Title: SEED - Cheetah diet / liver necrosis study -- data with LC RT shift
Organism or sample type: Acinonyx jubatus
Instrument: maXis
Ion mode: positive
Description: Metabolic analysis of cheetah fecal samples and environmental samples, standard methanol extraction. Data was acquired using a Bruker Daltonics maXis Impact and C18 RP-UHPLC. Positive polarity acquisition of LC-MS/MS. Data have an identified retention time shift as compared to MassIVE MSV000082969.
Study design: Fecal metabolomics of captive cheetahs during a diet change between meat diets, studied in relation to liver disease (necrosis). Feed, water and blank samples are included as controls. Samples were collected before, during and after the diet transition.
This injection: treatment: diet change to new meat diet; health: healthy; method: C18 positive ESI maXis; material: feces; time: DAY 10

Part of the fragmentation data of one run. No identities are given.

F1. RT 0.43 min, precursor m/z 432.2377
170.0480;31 188.0574;12 206.0683;26 224.0801;22 284.1169;10 301.1434;39 319.1552;100 320.1552;11 337.1646;27 338.1727;10

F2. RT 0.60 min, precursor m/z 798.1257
132.0461;2 142.0653;3 159.0914;4 160.0758;96 161.0801;9 177.1023;100 178.1044;13 622.0298;7

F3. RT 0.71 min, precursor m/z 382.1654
138.0238;5 156.0336;10 174.0443;9 184.0281;100 185.0320;6 202.0392;75 203.0415;6 220.0500;22 283.0969;15 301.1087;4

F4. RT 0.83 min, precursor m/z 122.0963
77.0390;34 78.0426;4 79.0545;33 80.0572;5 95.0480;9 103.0539;70 104.0576;10 105.0463;5 105.0697;100 106.0745;13

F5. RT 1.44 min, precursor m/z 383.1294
159.0928;15 221.0131;42 222.0149;5 223.0288;100 224.0316;13 225.0273;43 239.0231;17 241.0387;25 242.0402;4 243.0371;5

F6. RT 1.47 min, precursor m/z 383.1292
159.0932;8 221.0127;36 222.0168;5 223.0289;100 224.0317;9 225.0278;48 239.0233;13 241.0345;13 243.0378;4 313.2088;3

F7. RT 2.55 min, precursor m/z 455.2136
116.0715;7 166.0489;5 167.0796;4 179.0849;3 195.0769;62 196.0825;10 223.0709;100 224.0755;19 294.1416;7 322.1394;8

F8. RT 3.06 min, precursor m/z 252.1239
91.0547;12 119.0500;40 123.0432;28 133.9689;8 136.0746;100 137.0789;14 139.0074;7 147.0430;12 165.0538;30 182.0800;8

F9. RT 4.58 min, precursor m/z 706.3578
385.1870;5 458.2093;100 459.2134;44 460.2140;11 465.2529;6 511.2786;6 584.3011;8 585.3004;6 644.0086;9 706.3602;66

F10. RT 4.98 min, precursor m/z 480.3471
104.1057;4 145.1043;4 149.0939;4 337.2579;4 427.2242;4 429.2594;7 443.2157;5 445.2233;11 461.2239;6 480.3471;100

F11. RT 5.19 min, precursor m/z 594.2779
343.9014;15 542.2647;13 560.2662;12 577.2675;9 578.2808;50 579.2986;12 594.2790;100

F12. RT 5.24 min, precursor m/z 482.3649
359.2603;3 482.3624;100

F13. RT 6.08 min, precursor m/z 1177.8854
339.2688;6 355.2640;4 357.2794;100 358.2827;28 359.2862;4 373.2742;6 375.2897;16 376.2929;5 785.5925;10 786.5963;5

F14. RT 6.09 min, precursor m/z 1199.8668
413.2667;100 414.2704;33 415.2815;48 416.2857;11 433.2928;4 805.5529;2 807.5750;5 808.5786;3

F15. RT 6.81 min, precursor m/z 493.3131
475.2789;4 493.3152;100

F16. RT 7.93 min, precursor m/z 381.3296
111.0376;25 127.0315;4 129.0473;25 131.0274;4 145.0429;13 169.0534;4 345.2752;6 363.3211;22 365.2994;5 381.3299;100

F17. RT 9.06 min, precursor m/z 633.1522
223.0641;5 237.1102;3 267.0008;4 299.0587;3 300.0628;3 355.0729;4 357.0653;8 358.0683;3 373.1016;5 633.1502;100

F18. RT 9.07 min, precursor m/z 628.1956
223.0639;56 281.0497;22 285.0097;36 299.0638;30 300.0616;20 341.0217;18 355.0706;100 356.0714;30 371.0989;26 625.3869;15

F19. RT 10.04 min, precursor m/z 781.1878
149.0447;2 223.0649;2 281.0543;2 299.0613;4 301.0627;3 355.0720;5 356.0688;6 357.0689;4 361.0267;3 781.1863;100

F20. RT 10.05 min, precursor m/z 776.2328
223.0641;27 281.0508;25 285.0122;37 299.0615;41 341.0170;29 355.0713;100 356.0689;60 359.0263;32 371.1007;30 429.0842;28

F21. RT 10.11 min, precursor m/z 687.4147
123.0433;7 137.0563;9 253.1410;7 297.1353;6 309.1282;7 324.1404;7 685.3539;19 685.4350;100 685.5583;6 687.4155;67

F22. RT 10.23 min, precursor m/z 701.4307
123.0409;3 181.0846;4 197.0760;6 209.0774;4 237.1089;4 253.1023;6 253.1404;4 267.1198;4 698.4701;4 701.4330;100

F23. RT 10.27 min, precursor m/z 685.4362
137.0561;12 177.0893;10 181.0825;8 195.0979;12 197.0782;11 209.0789;13 683.3603;9 683.4559;13 683.5601;8 685.4384;100

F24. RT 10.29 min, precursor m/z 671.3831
137.0566;12 163.0747;5 195.0967;4 197.0751;5 237.1118;4 295.1552;5 669.3392;7 669.4228;37 669.5452;5 671.3857;100

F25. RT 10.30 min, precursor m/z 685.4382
123.0412;14 193.0813;10 195.0991;8 197.0785;11 209.0808;7 237.1085;10 363.1860;7 683.4386;15 683.5605;8 685.4346;100

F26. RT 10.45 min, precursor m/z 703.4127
483.2256;13 645.3671;18 646.3707;8 671.3826;100 672.3889;50 673.3919;8 685.4025;15 686.4044;7 701.4295;12 703.4112;36

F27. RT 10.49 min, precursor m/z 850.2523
223.0638;14 281.0514;16 299.0625;31 355.0708;100 356.0726;34 357.0667;14 359.0300;22 371.1034;34 372.1028;14 429.0851;16

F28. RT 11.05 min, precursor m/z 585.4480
123.0413;10 137.0585;4 158.9624;5 197.0807;4 237.1073;3 267.1187;5 529.3876;5 582.3724;9 583.2624;5 585.4481;100

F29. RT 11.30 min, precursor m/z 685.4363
685.4363;100

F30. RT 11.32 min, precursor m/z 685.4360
685.4355;100
